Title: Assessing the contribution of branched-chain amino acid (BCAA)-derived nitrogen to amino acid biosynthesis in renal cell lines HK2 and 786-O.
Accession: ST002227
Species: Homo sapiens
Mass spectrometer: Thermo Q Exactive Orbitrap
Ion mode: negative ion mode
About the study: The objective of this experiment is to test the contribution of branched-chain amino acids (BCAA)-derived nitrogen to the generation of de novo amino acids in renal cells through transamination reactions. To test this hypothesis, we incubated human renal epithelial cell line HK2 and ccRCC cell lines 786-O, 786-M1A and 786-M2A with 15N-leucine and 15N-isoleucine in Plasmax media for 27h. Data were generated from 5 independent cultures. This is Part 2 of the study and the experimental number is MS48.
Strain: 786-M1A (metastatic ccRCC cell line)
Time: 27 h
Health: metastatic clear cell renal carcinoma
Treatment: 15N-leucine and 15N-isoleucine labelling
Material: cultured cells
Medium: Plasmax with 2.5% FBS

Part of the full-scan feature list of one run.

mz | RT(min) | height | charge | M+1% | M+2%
559.813 | 17.52 | 6.1e6 | 1 | 14 | -
665.777 | 17.52 | 5.3e6 | 1 | 12 | -
202.952 | 17.52 | 4.6e6 | - | - | -
685.772 | 17.52 | 4.3e6 | 1 | 6 | -
632.790 | 17.52 | 3.9e6 | 1 | 13 | -
246.942 | 17.52 | 2.9e6 | - | - | -
453.849 | 17.52 | 2.8e6 | 1 | 5 | -
590.813 | 17.52 | 2.0e6 | 1 | 16 | -
145.983 | 17.52 | 1.7e6 | - | - | -
182.988 | 17.52 | 1.2e6 | - | - | -
124.001 | 17.52 | 1.2e6 | - | - | -
168.972 | 17.52 | 1.1e6 | - | - | -
568.831 | 17.52 | 1.0e6 | - | - | -
268.924 | 17.54 | 3.2e7 | 1 | 2 | 2
612.795 | 17.54 | 2.7e7 | 1 | 8 | 4
80.012 | 17.54 | 6.1e6 | - | - | -
652.788 | 17.54 | 3.0e6 | 1 | 12 | 72
579.807 | 17.54 | 2.4e6 | - | - | -
362.890 | 17.54 | 2.1e6 | - | - | -
449.860 | 17.54 | 1.1e6 | - | - | -
166.957 | 17.56 | 3.6e7 | - | - | -
171.960 | 17.56 | 3.9e6 | - | - | -
277.924 | 17.56 | 3.7e6 | - | - | -
256.926 | 17.56 | 3.2e6 | - | - | -
204.970 | 17.56 | 2.6e6 | - | - | -
314.899 | 17.56 | 2.6e6 | - | - | -
343.896 | 17.56 | 2.6e6 | - | - | -
402.871 | 17.56 | 1.9e6 | - | - | -
416.898 | 17.56 | 1.6e6 | - | - | -
228.919 | 17.56 | 1.1e6 | - | - | -
364.872 | 17.56 | 1.0e6 | - | - | -
140.978 | 17.58 | 1.6e7 | - | - | -
270.942 | 17.58 | 2.4e6 | - | - | -
310.934 | 17.58 | 2.0e6 | - | - | -
567.800 | 17.58 | 1.7e6 | - | - | -
673.764 | 17.58 | 1.5e6 | 1 | 24 | -
482.870 | 17.58 | 1.2e6 | - | - | -
237.931 | 17.58 | 1.0e6 | - | - | -
178.933 | 17.60 | 7.5e6 | - | - | -
620.783 | 17.60 | 2.0e6 | - | - | -
461.836 | 17.60 | 1.3e6 | - | - | -
693.759 | 17.60 | 1.1e6 | 1 | 29 | -
640.777 | 17.60 | 1.0e6 | - | - | -
408.854 | 17.62 | 7.3e6 | 1 | 12 | -
116.959 | 17.62 | 5.2e6 | - | - | -
93.034 | 17.62 | 1.6e6 | - | - | -
522.805 | 17.64 | 7.1e6 | 1 | 6 | 8
628.769 | 17.64 | 6.1e6 | 1 | 11 | 8
355.872 | 17.64 | 6.0e6 | 1 | 10 | -
375.868 | 17.64 | 5.5e6 | 1 | 11 | -
562.797 | 17.64 | 4.3e6 | 1 | 7 | 13
734.734 | 17.64 | 2.3e6 | 1 | 12 | -
668.762 | 17.64 | 9.5e5 | - | - | -
606.788 | 17.64 | 9.4e5 | - | - | -
416.841 | 17.67 | 2.2e7 | 1 | 5 | 5
456.833 | 17.67 | 8.1e6 | 1 | 5 | 8
500.824 | 17.67 | 3.1e6 | 1 | 9 | 10
363.859 | 17.67 | 2.1e6 | 1 | 13 | -
644.743 | 17.67 | 1.7e6 | 1 | 16 | 19
372.877 | 17.67 | 1.1e6 | - | - | -
310.877 | 17.69 | 2.4e7 | 1 | 4 | 7
350.869 | 17.69 | 2.0e7 | 1 | 3 | 6
288.895 | 17.69 | 4.2e6 | 1 | 4 | -
139.975 | 17.69 | 3.7e6 | - | - | -
578.771 | 17.69 | 1.6e6 | - | - | -
383.855 | 17.69 | 1.2e6 | - | - | -
244.905 | 17.71 | 3.1e7 | 1 | 3 | 7
178.933 | 17.71 | 1.4e7 | 1 | 2 | 8
538.779 | 17.71 | 2.8e6 | 1 | 7 | 19
328.887 | 17.71 | 1.7e6 | - | - | -
394.860 | 17.71 | 1.3e6 | - | - | -
284.898 | 17.71 | 1.2e6 | - | - | -
424.828 | 17.71 | 1.2e6 | - | - | -
204.912 | 17.73 | 2.8e7 | 1 | 2 | 7
432.815 | 17.73 | 6.5e6 | 1 | 6 | 14
472.807 | 17.73 | 2.8e6 | 1 | 6 | 18
516.797 | 17.73 | 1.5e6 | - | - | -
182.931 | 17.75 | 9.6e6 | 1 | 3 | 7
326.851 | 17.75 | 7.4e6 | 1 | 4 | 13
366.843 | 17.75 | 5.8e6 | 1 | 5 | 14
448.789 | 17.75 | 1.6e6 | 1 | 7 | 22
222.923 | 17.75 | 1.6e6 | - | - | -
554.753 | 17.75 | 1.1e6 | - | - | -
260.879 | 17.77 | 7.3e6 | 1 | 3 | 16
138.941 | 17.77 | 6.6e6 | - | - | -
342.825 | 17.77 | 1.4e6 | - | - | -
220.886 | 17.80 | 7.7e6 | 1 | 2 | 15
160.949 | 17.80 | 6.1e6 | 1 | 2 | 5
200.941 | 17.80 | 5.3e6 | - | - | -
139.975 | 17.80 | 4.6e6 | - | - | -
95.985 | 17.80 | 3.0e6 | - | - | -
304.869 | 17.80 | 1.8e6 | 1 | 4 | 13
156.951 | 17.80 | 1.6e6 | - | - | -
382.817 | 17.80 | 1.2e6 | - | - | -
198.905 | 17.80 | 1.2e6 | - | - | -
116.959 | 17.82 | 1.2e7 | 1 | 1 | 8
95.985 | 17.84 | 2.9e6 | - | - | -
93.034 | 17.84 | 1.8e6 | - | - | -
91.022 | 17.92 | 2.1e6 | - | - | -
115.076 | 17.97 | 1.7e6 | - | - | -
